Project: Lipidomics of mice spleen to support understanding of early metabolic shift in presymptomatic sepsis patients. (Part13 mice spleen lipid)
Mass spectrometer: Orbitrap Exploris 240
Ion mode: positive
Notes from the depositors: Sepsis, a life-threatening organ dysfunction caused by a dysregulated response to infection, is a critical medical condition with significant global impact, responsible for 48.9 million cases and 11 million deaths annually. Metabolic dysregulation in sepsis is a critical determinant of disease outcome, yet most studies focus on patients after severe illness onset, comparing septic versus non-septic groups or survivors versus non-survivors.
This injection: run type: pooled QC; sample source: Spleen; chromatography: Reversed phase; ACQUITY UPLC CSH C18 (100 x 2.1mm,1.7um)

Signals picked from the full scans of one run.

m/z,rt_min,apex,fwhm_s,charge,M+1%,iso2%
835.257,13.25,3.3e6,4,-,-,-
657.486,13.25,2.4e6,3,-,-,-
878.304,13.25,2.2e6,3,-,-,-
1006.168,13.25,1.7e6,5,-,-,-
743.549,13.25,1.3e6,7,-,-,-
624.236,13.26,5.5e6,3,1,62,47
836.257,13.26,3.1e6,3,1,41,-
1010.326,13.26,1.5e6,3,-,-,-
808.845,13.26,1.2e6,5,-,-,-
779.243,13.26,1.2e6,7,-,-,-
766.234,13.26,1.0e6,8,-,-,-
1160.231,13.27,2.2e6,4,1,88,-
1105.173,13.27,1.4e6,3,1,78,-
756.559,13.27,1.2e6,8,-,-,-
781.450,13.27,9.4e5,4,-,-,-
830.733,13.27,9.1e5,5,-,-,-
843.492,13.27,7.1e5,5,-,-,-
790.583,13.28,1.1e6,7,-,-,-
1256.281,13.28,1.1e6,18,-,-,-
814.223,13.28,8.3e5,3,-,-,-
751.557,13.28,8.3e5,9,-,-,-
810.848,13.28,7.1e5,3,-,-,-
780.592,13.29,2.6e6,5,-,-,-
799.669,13.29,2.6e6,5,1,65,-
953.264,13.29,2.1e6,3,1,75,43
952.262,13.29,2.0e6,3,-,-,-
823.604,13.29,1.2e6,5,-,-,-
797.587,13.29,1.2e6,3,-,-,-
790.702,13.29,1.1e6,5,-,-,-
825.357,13.29,1.0e6,5,-,-,-
802.247,13.29,1.0e6,3,-,-,-
389.397,13.29,9.0e5,12,-,-,-
784.131,13.29,8.9e5,5,-,-,-
752.559,13.29,7.9e5,6,-,-,-
1029.177,13.29,7.4e5,3,-,-,-
1296.343,13.30,6.4e6,4,-,-,-
773.654,13.30,3.0e6,5,1,53,-
825.107,13.30,1.5e6,5,-,-,-
757.226,13.30,1.2e6,4,-,-,-
796.585,13.30,1.2e6,8,-,-,-
839.617,13.30,1.1e6,9,-,-,-
775.909,13.30,1.0e6,6,-,-,-
780.684,13.30,1.0e6,4,-,-,-
777.574,13.30,1.0e6,9,-,-,-
803.475,13.30,1.0e6,5,-,-,-
1352.404,13.30,9.5e5,4,1,125,-
776.078,13.30,9.4e5,8,-,-,-
845.121,13.30,8.5e5,5,-,-,-
828.861,13.30,7.4e5,7,-,-,-
888.652,13.30,7.4e5,3,-,-,-
915.676,13.30,7.4e5,5,-,-,-
821.355,13.30,7.2e5,6,-,-,-
1122.220,13.30,6.9e5,7,-,-,-
774.458,13.30,6.4e5,6,-,-,-
1223.327,13.31,5.0e6,4,1,92,79
1222.325,13.31,4.1e6,4,-,-,-
813.684,13.31,3.0e6,5,1,40,-
1016.265,13.31,2.4e6,7,-,-,-
819.605,13.31,1.6e6,7,-,-,-
850.498,13.31,1.3e6,6,-,-,-
824.984,13.31,1.2e6,4,-,-,-
879.647,13.31,1.0e6,5,-,-,-
822.603,13.31,9.8e5,6,-,-,-
819.726,13.31,9.6e5,4,-,-,-
795.589,13.31,8.6e5,5,-,-,-
798.366,13.31,7.0e5,3,-,-,-
792.210,13.31,6.8e5,4,-,-,-
823.228,13.31,5.3e5,5,-,-,-
808.666,13.32,3.8e6,4,1,58,-
830.651,13.32,2.7e6,3,1,56,-
772.584,13.32,1.6e6,9,-,-,-
1236.263,13.32,1.6e6,14,-,-,-
722.528,13.32,1.4e6,19,-,-,-
759.562,13.32,1.4e6,8,-,-,-
806.602,13.32,1.3e6,9,-,-,-
776.617,13.32,1.2e6,4,-,-,-
846.626,13.32,1.2e6,9,-,-,-
799.594,13.32,9.1e5,8,-,-,-
962.716,13.32,9.0e5,3,-,-,-
859.631,13.32,8.0e5,7,-,-,-
792.028,13.32,7.6e5,9,-,-,-
927.689,13.32,7.1e5,6,-,-,-
808.595,13.32,6.6e5,5,-,-,-
1151.299,13.32,6.3e5,5,-,-,-
825.233,13.32,6.3e5,3,-,-,-
778.910,13.32,5.7e5,6,-,-,-
1257.189,13.33,1.2e6,14,-,-,-
814.101,13.33,9.0e5,3,2,81,-
1178.193,13.33,8.9e5,13,1,94,95
790.467,13.33,7.0e5,5,-,-,-
746.559,13.33,6.9e5,5,3,77,-
771.013,13.33,6.6e5,5,-,-,-
1235.251,13.33,6.3e5,6,-,-,-
982.258,13.35,1.9e6,3,1,92,-
825.656,13.35,7.9e5,3,-,-,-
1270.237,13.35,7.4e5,3,-,-,-
950.704,13.35,6.9e5,3,-,-,-
762.562,13.35,6.1e5,5,-,-,-
1201.215,13.35,6.0e5,15,-,-,-
1114.356,13.36,1.7e6,13,-,-,-
708.512,13.36,1.5e6,21,-,-,-
1254.190,13.36,1.2e6,12,1,123,-
610.540,13.36,1.1e6,3,-,-,-
644.598,13.36,9.1e5,5,-,-,-
1003.284,13.36,6.0e5,6,-,-,-
1237.264,13.37,1.6e6,16,-,-,-
1223.250,13.37,1.5e6,15,-,-,-
1310.251,13.37,1.3e6,11,1,126,98
605.584,13.37,1.1e6,3,-,-,-
788.691,13.37,9.4e5,5,-,-,-
816.216,13.37,9.2e5,3,-,-,-
1258.187,13.37,9.0e5,12,-,-,-
777.234,13.37,8.5e5,12,-,-,-
639.660,13.37,8.2e5,7,-,-,-
804.969,13.37,7.7e5,8,-,-,-
985.731,13.37,7.2e5,8,-,-,-
824.608,13.37,5.5e5,4,-,-,-
892.298,13.38,6.6e6,4,-,-,-
894.297,13.38,4.6e6,5,1,46,25
964.301,13.38,3.0e6,3,1,85,-
565.567,13.38,2.3e6,6,1,46,-
936.269,13.38,2.2e6,4,1,87,69
950.285,13.38,1.4e6,4,1,92,76
1091.248,13.38,1.2e6,6,1,40,-
815.214,13.38,9.8e5,3,-,-,-
817.603,13.38,9.5e5,8,-,-,-
767.567,13.38,8.6e5,4,-,-,-
610.625,13.38,4.8e5,8,-,-,-
1164.284,13.40,4.5e6,6,-,-,-
1162.284,13.40,4.3e6,6,-,-,-
1132.276,13.40,3.0e6,5,1,97,-
1166.282,13.40,2.1e6,6,1,54,-
638.656,13.40,1.7e6,6,-,-,-
1222.249,13.40,1.6e6,20,-,-,-
1011.251,13.40,1.4e6,3,-,-,-
1071.218,13.40,1.2e6,4,-,-,-
1239.263,13.40,1.0e6,18,-,-,-
709.516,13.40,8.9e5,12,-,-,-
368.425,13.40,8.4e5,18,-,-,-
835.618,13.40,7.4e5,9,-,-,-
795.257,13.40,7.3e5,10,-,-,-
1143.204,13.40,4.9e5,3,-,-,-
1086.251,13.41,6.3e6,6,1,101,-
1051.153,13.41,5.6e6,6,1,58,34
1195.313,13.41,4.0e6,6,1,48,20
1049.152,13.41,3.3e6,6,-,-,-
1065.133,13.41,3.0e6,6,1,106,85
1027.180,13.41,2.4e6,5,1,88,95
1224.248,13.41,1.5e6,14,1,71,-
1180.296,13.41,1.3e6,13,1,54,-
794.313,13.41,1.3e6,4,-,-,-
802.632,13.41,1.2e6,7,1,57,-
1070.219,13.41,9.5e5,4,-,-,-
1045.308,13.41,9.3e5,5,-,-,-
1329.210,13.41,7.6e5,7,1,62,54
682.278,13.41,6.9e5,3,-,-,-
765.575,13.41,6.0e5,10,-,-,-
1217.149,13.41,5.7e5,12,-,-,-
1192.243,13.41,5.4e5,5,-,-,-
1115.280,13.41,5.0e5,3,-,-,-
1050.155,13.42,4.5e6,6,-,-,-
937.126,13.42,1.9e6,4,1,89,78
802.574,13.42,1.5e6,5,1,49,-
795.313,13.42,1.0e6,4,1,68,-
1099.217,13.42,9.0e5,5,-,-,-
1011.166,13.42,8.6e5,9,1,50,-
830.608,13.42,6.9e5,4,-,-,-
804.591,13.43,2.6e6,4,1,49,-
799.668,13.43,1.6e6,5,1,54,-
800.268,13.43,1.3e6,4,-,-,-
801.269,13.43,1.2e6,3,1,80,-
1253.282,13.44,6.4e6,22,1,58,-
817.193,13.44,2.7e6,3,1,81,77
1238.263,13.44,1.4e6,20,-,-,-
1148.309,13.44,1.3e6,3,1,110,-
1270.238,13.44,1.1e6,10,-,-,-
1180.193,13.44,9.2e5,3,-,-,-
810.602,13.44,9.0e5,4,-,-,-
1257.278,13.44,5.3e5,7,-,-,-
1034.380,13.45,2.8e6,3,1,89,81
971.297,13.45,2.8e6,3,1,48,-
892.213,13.45,1.4e6,5,1,75,40
644.561,13.45,1.3e6,4,-,-,-
891.211,13.45,1.3e6,4,-,-,-
649.517,13.45,1.0e6,3,-,-,-
1024.360,13.45,9.6e5,3,1,89,67
801.161,13.45,9.3e5,3,1,80,75
775.577,13.45,8.9e5,8,-,-,-
1326.304,13.45,5.9e5,7,1,69,-
1212.268,13.45,5.5e5,8,-,-,-
774.637,13.47,3.4e6,8,1,46,15
866.664,13.47,2.7e6,5,1,52,-
685.436,13.47,7.2e5,17,1,66,-
863.141,13.47,6.1e5,8,-,-,-
882.655,13.47,5.5e5,5,-,-,-
850.272,13.48,5.9e6,6,-,-,-
852.270,13.48,1.5e6,6,-,-,-
1208.277,13.48,1.1e6,12,-,-,-
728.265,13.48,5.8e5,3,-,-,-
1134.789,13.48,5.2e5,3,-,-,-
